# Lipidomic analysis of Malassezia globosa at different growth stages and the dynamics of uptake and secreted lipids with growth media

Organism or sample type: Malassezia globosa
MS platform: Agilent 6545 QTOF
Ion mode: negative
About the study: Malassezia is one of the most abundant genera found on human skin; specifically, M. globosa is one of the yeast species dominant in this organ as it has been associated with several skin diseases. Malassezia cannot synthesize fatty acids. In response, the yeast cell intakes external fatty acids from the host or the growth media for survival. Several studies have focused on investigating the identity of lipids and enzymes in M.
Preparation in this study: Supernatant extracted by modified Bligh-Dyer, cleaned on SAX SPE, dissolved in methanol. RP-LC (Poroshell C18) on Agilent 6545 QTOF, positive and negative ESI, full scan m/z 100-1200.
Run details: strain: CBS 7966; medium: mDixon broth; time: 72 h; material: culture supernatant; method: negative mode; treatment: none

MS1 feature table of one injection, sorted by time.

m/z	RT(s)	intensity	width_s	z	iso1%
119.025	233	1.4e3	6	-	-
295.229	234	2.3e3	4	-	-
218.032	235	9.9e2	4	-	-
157.015	236	1.4e3	13	-	-
176.021	236	1.3e3	2	-	-
255.233	236	9.9e2	7	-	-
174.828	238	1.7e3	3	-	-
221.025	239	9.7e2	11	-	-
879.612	240	1.4e3	3	-	-
246.026	240	1.1e3	8	-	-
473.284	243	1.3e3	4	1	40
248.024	243	1.0e3	13	-	-
218.031	244	1.1e3	1	-	-
180.924	244	9.3e2	2	-	-
130.996	245	1.6e3	6	-	-
429.248	245	9.8e2	6	1	41
182.989	246	1.3e3	4	-	-
428.251	246	1.0e3	5	-	-
385.241	246	2.1e3	6	-	-
384.244	246	1.7e3	4	-	-
343.231	246	2.3e3	4	-	-
386.242	246	1.5e3	4	-	-
225.223	246	1.2e3	2	-	-
387.237	247	1.4e3	5	-	-
359.245	247	9.3e2	4	-	-
104.997	250	9.7e2	5	-	-
129.021	250	1.0e3	2	-	-
174.024	251	1.2e3	4	-	-
247.025	251	9.3e2	6	-	-
132.878	252	1.0e3	6	-	-
179.014	252	1.0e3	7	-	-
315.255	253	2.3e3	4	1	27
382.278	254	1.5e3	4	-	-
426.286	254	1.2e3	5	-	-
423.249	254	1.2e3	5	-	-
452.282	254	1.1e3	3	-	-
284.269	254	1.1e3	9	-	-
364.267	254	9.9e2	4	-	-
501.111	254	9.3e2	5	-	-
107.025	255	1.5e3	4	-	-
